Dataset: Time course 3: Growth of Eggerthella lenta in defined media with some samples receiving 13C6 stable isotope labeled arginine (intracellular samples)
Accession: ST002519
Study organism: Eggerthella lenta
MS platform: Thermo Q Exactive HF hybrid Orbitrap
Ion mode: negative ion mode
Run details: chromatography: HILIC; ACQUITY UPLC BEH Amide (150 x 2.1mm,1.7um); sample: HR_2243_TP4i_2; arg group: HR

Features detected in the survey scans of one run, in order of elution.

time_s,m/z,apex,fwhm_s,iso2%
524,91.0194,5.6e4,12,-
525,111.0200,1.7e5,53,-
525,279.0304,1.6e5,7,-
525,294.1018,9.9e4,8,-
525,148.0437,6.1e4,8,-
525,158.9390,4.0e4,6,-
525,238.0876,3.9e4,9,-
525,83.9818,2.2e4,5,-
526,138.1037,2.0e5,3,-
526,181.1095,2.0e5,4,-
526,130.0510,1.9e5,21,-
526,362.2218,1.8e5,4,-
526,235.0407,1.7e5,4,-
526,101.9338,1.6e5,35,-
526,216.0269,1.4e5,5,-
526,132.9234,1.2e5,3,-
526,202.9291,1.0e5,4,-
526,226.1142,9.9e4,4,-
526,90.3066,9.5e4,4,-
526,90.0558,9.2e4,4,-
526,363.2290,8.2e4,4,-
526,234.0375,7.6e4,5,-
526,90.3083,7.1e4,4,-
526,293.0986,6.5e4,9,-
526,90.0575,6.3e4,4,-
526,134.0927,6.1e4,4,-
526,178.4322,4.9e4,4,-
526,217.0788,3.8e4,6,-
526,89.8051,3.6e4,4,-
526,114.0561,3.4e4,17,-
526,133.0507,3.4e4,5,-
527,102.0197,1.5e5,57,-
527,180.7912,8.5e4,4,-
527,119.0728,6.9e4,4,-
527,135.6533,4.9e4,3,-
527,225.1110,4.3e4,3,-
527,89.0245,1.9e5,17,-
527,179.7822,5.4e4,3,-
527,165.0406,4.7e4,21,-
527,172.0978,4.1e4,6,-
528,171.9318,4.0e4,10,-
529,367.0421,2.2e5,9,-
529,130.9365,2.4e4,5,-
529,116.9961,1.9e4,7,-
529,188.8877,1.8e4,9,-
529,597.2579,1.4e4,3,-
530,129.9364,1.6e5,10,-
530,216.0853,1.1e5,12,-
530,277.0822,1.0e5,7,-
530,366.0388,1.0e5,8,-
530,381.1999,9.6e4,8,-
530,174.9263,8.0e4,14,-
530,595.2568,6.2e4,5,-
530,377.1865,5.1e4,8,-
530,218.0824,4.4e4,13,-
530,585.3009,4.1e4,5,-
530,144.0455,2.6e4,17,-
530,343.9954,2.0e4,9,-
530,141.0306,1.9e4,24,-
530,117.0419,1.7e4,4,-
530,126.0308,1.6e4,5,-
530,399.1805,1.5e4,5,-
530,272.0655,1.4e4,3,-
530,481.1841,1.4e4,3,-
530,376.1832,1.5e4,5,-
531,215.0821,5.3e4,11,-
531,299.0641,3.4e4,12,-
532,265.0864,8.8e4,9,-
532,300.0675,7.1e4,12,-
532,263.0314,4.2e4,9,-
532,460.1463,4.1e4,8,-
532,231.9211,2.9e4,7,-
532,231.9455,2.6e4,6,-
532,349.1440,2.5e4,6,-
532,451.1944,2.0e4,6,-
532,450.1912,1.9e4,7,-
532,319.0232,1.9e4,8,-
532,262.0280,1.9e4,7,-
532,249.9423,1.7e4,11,-
532,248.0962,2.1e5,12,-
532,231.8662,4.8e4,7,-
532,264.0830,4.7e4,8,-
532,390.8708,4.5e4,25,-
532,461.1497,3.4e4,6,-
532,115.8974,3.3e4,13,-
532,140.9861,2.8e4,22,-
532,100.9261,2.7e4,23,-
532,116.9049,2.5e4,10,-
532,282.0865,2.3e4,4,-
532,137.0357,2.1e4,21,-
532,147.9270,1.9e4,12,-
532,112.9635,1.6e4,5,-
532,451.1211,1.6e4,4,-
533,247.0928,9.7e4,12,-
533,362.8757,3.0e4,23,-
533,237.0640,1.5e4,6,-
534,315.0804,2.3e4,11,-
535,223.9087,5.1e4,19,-
535,238.0674,2.9e4,12,-
535,320.0266,2.8e4,12,-
535,146.9222,2.6e4,23,-
535,209.1628,2.5e4,4,-
535,119.9076,2.2e4,19,-
535,156.0126,2.0e4,22,-
535,161.0457,1.8e4,22,-
535,117.9250,1.7e4,21,-
535,316.0837,4.7e4,9,-
535,115.9434,3.2e4,17,-
535,165.8945,2.4e4,19,-
535,100.9519,2.0e4,17,-
535,144.9552,1.6e4,21,-
535,425.5829,1.6e4,7,-
535,384.0712,1.5e4,13,-
536,231.8641,2.3e4,6,-
536,140.9175,1.7e4,7,-
536,239.9034,1.5e4,13,-
536,349.0662,1.5e4,4,-
537,167.9973,6.5e4,7,-
537,347.0596,3.7e4,6,-
537,348.0629,2.8e4,6,-
537,171.9470,2.4e4,21,-
537,346.0560,2.3e4,5,-
538,163.8975,6.5e4,19,-
538,115.9249,2.6e4,10,-
538,175.0725,1.5e4,3,-
538,196.1035,3.9e4,4,-
538,90.9886,3.7e4,6,-
538,285.9089,1.8e4,18,-
538,335.8915,1.7e4,15,-
539,134.8947,1.9e5,16,-
539,99.9259,1.7e5,7,-
539,136.8917,5.0e4,16,-
539,214.8799,3.5e4,16,-
539,197.9633,3.4e4,13,-
539,135.8948,2.8e4,11,-
539,192.9002,2.3e4,19,-
539,180.9732,1.9e4,17,-
539,121.9441,1.6e4,11,-
539,178.9033,1.5e4,19,-
540,111.0200,1.2e5,5,-
540,177.9032,7.0e4,19,-
540,273.8912,3.6e4,18,-
540,258.9161,3.4e4,16,-
540,180.8998,1.9e4,12,-
540,148.9702,1.8e4,11,-
540,136.8630,1.7e4,17,-
540,316.9094,1.6e4,14,-
540,184.9160,1.6e4,17,-
541,130.0510,1.4e5,5,-
541,129.9758,8.1e4,14,-
541,215.8769,6.5e4,17,-
541,188.9333,2.0e4,19,-
541,194.9244,1.8e4,18,-
541,229.9012,1.7e4,11,-
541,240.8710,1.5e4,19,-
541,89.0245,1.8e5,7,-
541,160.9356,6.5e4,22,-
541,90.9876,5.2e4,17,-
541,207.9313,2.1e4,22,-
541,144.8908,1.6e4,22,-
541,231.9211,1.4e4,11,-
542,248.9221,1.8e5,19,-
542,326.0390,1.1e5,5,-
542,392.0199,4.8e4,5,-
542,423.9576,4.6e4,5,-
542,134.8652,3.8e4,14,-
542,422.0094,3.5e4,5,-
542,421.0061,3.2e4,5,-
542,393.0232,2.9e4,5,-
542,394.0265,2.3e4,15,-
542,204.9322,2.2e4,7,-
542,207.9187,1.9e4,17,-
542,423.0130,1.9e4,4,-
542,131.0350,1.8e4,15,-
542,409.0102,1.7e4,3,-
542,281.0273,1.6e4,4,-
542,212.0166,1.4e4,10,-
543,194.9060,2.3e5,17,-
543,299.9193,4.6e4,19,-
543,119.9470,4.4e4,12,-
543,391.0165,4.4e4,5,-
543,422.9543,4.2e4,5,-
543,195.9059,4.0e4,17,-
543,102.9488,3.3e4,23,-
543,424.9610,2.4e4,4,-
543,249.9223,2.2e4,11,-
543,412.9984,1.9e4,5,-
543,414.0020,1.8e4,5,-
543,98.9491,1.7e4,23,-
543,443.9913,1.7e4,5,-
543,442.9879,1.6e4,5,-
543,386.0246,1.4e4,4,-
544,213.8800,1.6e5,17,-
544,117.9287,1.6e5,20,-
544,142.9290,5.3e4,30,-
544,132.8679,5.1e4,18,-
544,201.9062,4.8e4,14,-
544,102.9569,2.3e4,12,-
544,326.9037,2.2e4,16,-
544,187.8612,1.4e4,14,-
